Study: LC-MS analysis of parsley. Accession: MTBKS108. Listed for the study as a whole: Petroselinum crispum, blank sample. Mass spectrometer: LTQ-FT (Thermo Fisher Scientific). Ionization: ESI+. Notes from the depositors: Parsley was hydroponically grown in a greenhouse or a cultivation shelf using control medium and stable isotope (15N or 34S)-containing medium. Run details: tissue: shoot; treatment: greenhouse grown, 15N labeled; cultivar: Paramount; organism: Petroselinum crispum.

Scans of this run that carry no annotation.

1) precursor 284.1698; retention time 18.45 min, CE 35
270.170|28; 267.215|2; 266.220|34; 255.985|3; 248.916|100; 242.038|3; 240.197|3; 238.224|7; 231.072|17; 228.104|2; 214.121|3; 213.137|3; 202.107|2; 196.121|5; 176.881|6; 171.958|2; 163.063|3; 150.108|2; 148.998|6; 133.146|3; 126.929|5; 109.011|9; 104.936|20; 96.957|4; 94.995|6; 87.008|3

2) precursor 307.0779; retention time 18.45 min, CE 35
289.165|39; 288.206|3; 270.977|3; 261.029|5; 247.255|5; 234.885|2; 177.068|5; 144.967|6; 131.024|100

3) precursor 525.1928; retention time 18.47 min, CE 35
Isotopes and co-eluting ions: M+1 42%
507.230|2; 349.019|8; 345.017|4; 182.962|100; 165.025|15

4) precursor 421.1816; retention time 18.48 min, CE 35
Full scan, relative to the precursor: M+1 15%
183.011|100; 165.073|9; 137.152|7

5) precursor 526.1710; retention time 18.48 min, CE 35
510.310|3; 497.736|3; 489.680|3; 461.102|2; 427.708|3; 396.222|6; 394.082|5; 391.985|6; 383.859|5; 377.903|9; 364.031|6; 358.120|3; 350.022|15; 348.698|7; 335.710|5; 334.032|3; 326.221|2; 287.045|3; 183.932|90; 182.926|100; 166.088|13; 164.973|15

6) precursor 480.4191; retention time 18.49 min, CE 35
463.024|17; 459.956|5; 434.954|26; 433.784|25; 412.979|31; 391.793|34; 379.092|25; 376.049|45; 350.142|100; 348.938|7; 317.834|29; 304.107|15; 293.138|17; 285.321|23; 271.227|34; 248.146|10; 207.128|7; 183.986|64; 183.121|84; 182.163|79

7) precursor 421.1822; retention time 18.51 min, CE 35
182.990|100; 165.036|13; 137.031|6

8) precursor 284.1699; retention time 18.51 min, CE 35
270.102|52; 269.252|6; 267.299|6; 266.194|30; 257.129|5; 256.290|4; 248.922|100; 248.061|20; 243.066|8; 242.284|2; 238.052|15; 230.878|27; 229.876|4; 229.074|2; 224.069|3; 222.977|3; 195.964|4; 187.066|5; 178.122|3; 176.972|7; 167.049|6; 165.913|2; 163.081|4; 148.966|7; 134.972|8; 108.928|7; 104.950|16; 94.943|10

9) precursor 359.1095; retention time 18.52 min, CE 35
341.411|25; 340.374|100; 197.123|5; 105.907|4

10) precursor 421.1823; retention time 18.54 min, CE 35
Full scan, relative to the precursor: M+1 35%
402.935|3; 183.041|100; 165.036|13; 147.067|2; 136.967|7

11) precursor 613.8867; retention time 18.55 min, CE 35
595.878|100; 595.151|38; 590.022|31; 587.631|33; 569.237|46; 568.126|87; 554.925|27; 553.826|58; 549.236|27; 525.362|23; 515.919|35; 515.157|33; 510.150|41; 491.808|37; 437.940|43; 419.799|25; 394.127|23; 319.272|41; 308.938|59; 273.154|31; 233.147|79

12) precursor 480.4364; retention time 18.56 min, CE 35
463.246|13; 438.930|23; 436.166|18; 433.883|35; 431.836|21; 421.198|24; 420.440|13; 419.820|9; 418.178|16; 414.924|15; 391.939|57; 388.800|17; 375.869|12; 364.062|23; 361.842|11; 360.028|20; 350.897|10; 350.012|72; 314.124|11; 305.137|10; 303.968|19; 271.093|24; 227.017|17; 183.958|100; 183.034|42; 182.127|13; 166.125|15; 165.013|30

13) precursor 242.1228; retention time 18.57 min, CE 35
227.073|4; 224.922|54; 224.014|100; 214.232|37; 210.016|5; 206.141|10; 205.214|5; 201.940|7; 200.901|42; 198.149|13; 197.231|42; 196.130|33; 188.854|14; 186.187|4; 183.052|83; 176.971|9; 175.092|8; 172.031|11; 169.806|8; 167.003|7; 145.971|12; 135.967|4; 135.045|4; 133.095|3; 130.995|6; 127.933|6; 122.971|8; 88.006|6

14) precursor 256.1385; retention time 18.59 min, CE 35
247.208|3; 239.064|100; 228.074|17; 226.130|7; 220.991|9; 220.058|10; 215.024|24; 213.054|3; 212.132|7; 211.096|14; 210.142|19; 191.857|4; 188.996|7; 186.113|6; 184.147|7; 181.940|5; 177.173|3; 172.180|4; 168.048|5; 163.014|3; 157.930|3; 151.037|4; 148.897|4; 131.115|9; 130.069|31; 129.035|3; 124.041|18; 96.909|3

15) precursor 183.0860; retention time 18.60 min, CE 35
164.929|100; 147.054|13; 141.906|3; 137.089|19; 128.978|2

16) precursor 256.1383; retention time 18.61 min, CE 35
256.137|3; 239.052|100; 238.020|84; 237.074|9; 227.996|12; 227.168|5; 226.223|6; 214.089|6; 212.169|25; 211.167|11; 210.078|8; 208.148|9; 200.181|3; 195.977|5; 194.921|5; 189.015|2; 179.155|3; 174.044|3; 156.138|5; 154.053|3; 152.983|6; 137.902|2; 137.097|3; 130.070|32; 128.928|2; 123.990|19; 108.962|2; 84.996|2

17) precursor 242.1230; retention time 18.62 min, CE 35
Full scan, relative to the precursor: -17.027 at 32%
233.092|11; 224.973|47; 223.931|100; 214.140|13; 207.131|7; 206.191|11; 200.886|30; 198.177|5; 197.106|28; 196.118|28; 183.016|58; 177.083|14; 172.041|13; 170.980|6; 164.191|4; 157.016|6; 154.138|5; 146.091|6; 145.105|5; 144.038|8; 140.035|5; 130.985|4; 128.924|7; 128.161|13; 120.991|4; 118.994|4; 111.067|7; 96.967|5

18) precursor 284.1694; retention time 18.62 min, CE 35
270.157|62; 268.019|9; 267.112|13; 266.276|47; 249.095|100; 243.269|5; 240.932|8; 239.119|25; 238.072|7; 237.192|8; 231.107|26; 196.977|7; 196.035|13; 194.976|4; 191.211|8; 177.071|8; 171.991|6; 170.906|4; 157.957|4; 149.059|8; 136.172|6; 126.997|8; 120.923|6; 109.052|24; 107.012|6; 104.954|52; 95.020|11; 80.939|6

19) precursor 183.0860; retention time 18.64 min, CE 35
164.951|100; 147.039|12; 141.998|3; 137.085|18; 129.026|2

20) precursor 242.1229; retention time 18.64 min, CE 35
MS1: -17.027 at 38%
229.774|4; 225.063|69; 224.009|100; 221.133|9; 218.229|5; 215.113|4; 214.028|38; 210.232|7; 207.038|4; 200.854|25; 197.116|22; 196.129|31; 189.988|5; 189.115|14; 182.852|98; 176.862|4; 171.885|9; 169.840|13; 149.070|4; 145.087|6; 138.892|4; 130.870|4; 126.122|5; 109.934|12; 107.974|4; 97.856|6; 94.944|4; 84.064|5

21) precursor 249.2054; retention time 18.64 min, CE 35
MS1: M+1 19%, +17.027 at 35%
234.247|2; 231.113|39; 221.101|5; 213.007|4; 207.207|5; 204.998|2; 203.131|11; 193.199|4; 191.146|3; 189.145|2; 175.039|12; 172.959|100; 158.993|3; 151.032|4; 132.996|2; 126.966|2; 116.956|11; 114.926|25; 100.957|9; 87.107|4

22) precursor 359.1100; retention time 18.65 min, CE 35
340.419|100; 312.185|4; 197.106|4; 106.052|5

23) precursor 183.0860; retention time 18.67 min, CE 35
164.972|100; 147.065|12; 141.851|3; 137.112|20

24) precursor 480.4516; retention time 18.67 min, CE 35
463.116|100; 461.781|12; 445.379|9; 436.129|7; 434.023|3; 421.105|7; 418.837|9; 404.048|16; 392.180|5; 383.257|9; 382.135|35; 376.096|16; 350.165|38; 319.215|15; 318.344|24; 304.145|12; 303.233|20; 298.168|6; 297.325|29; 279.250|8; 244.160|5; 184.073|81; 183.178|51; 182.027|31; 179.157|8; 137.068|21

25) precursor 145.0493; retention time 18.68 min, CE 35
126.920|100; 98.895|26; 84.925|2

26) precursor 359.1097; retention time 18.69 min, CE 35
341.318|24; 340.374|100; 315.230|3; 314.373|8; 298.277|5; 296.344|4; 197.082|3; 106.000|5

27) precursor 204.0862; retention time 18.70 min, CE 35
195.164|3; 186.979|25; 186.036|68; 180.910|5; 176.070|8; 169.117|2; 168.019|100; 163.036|14; 162.150|19; 157.887|3; 156.082|24; 149.888|8; 147.087|3; 145.067|66; 143.950|31; 138.010|28; 127.009|9; 126.001|50; 117.049|3; 113.967|59; 95.972|25; 84.973|22; 83.908|3; 83.025|2; 59.943|90

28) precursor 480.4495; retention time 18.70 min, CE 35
471.351|15; 467.849|5; 463.321|27; 462.370|21; 452.723|5; 437.374|5; 434.727|6; 391.180|8; 382.022|7; 376.173|14; 367.137|8; 351.083|14; 350.073|55; 331.662|11; 330.138|16; 319.176|6; 316.941|12; 290.202|9; 272.126|5; 271.019|17; 183.922|36; 182.975|100; 166.161|5; 137.084|6

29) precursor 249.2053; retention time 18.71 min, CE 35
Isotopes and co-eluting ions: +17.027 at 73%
231.054|41; 221.089|3; 213.055|3; 207.039|2; 203.008|4; 192.986|3; 176.932|2; 175.019|7; 173.008|100; 151.008|4; 133.038|2; 116.900|11; 114.886|30; 100.891|6; 87.018|4

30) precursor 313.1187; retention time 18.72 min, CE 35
311.197|3; 295.127|26; 294.367|10; 277.177|3; 271.870|100; 266.982|5; 191.113|3; 182.957|74; 164.953|7; 147.089|3; 130.980|5
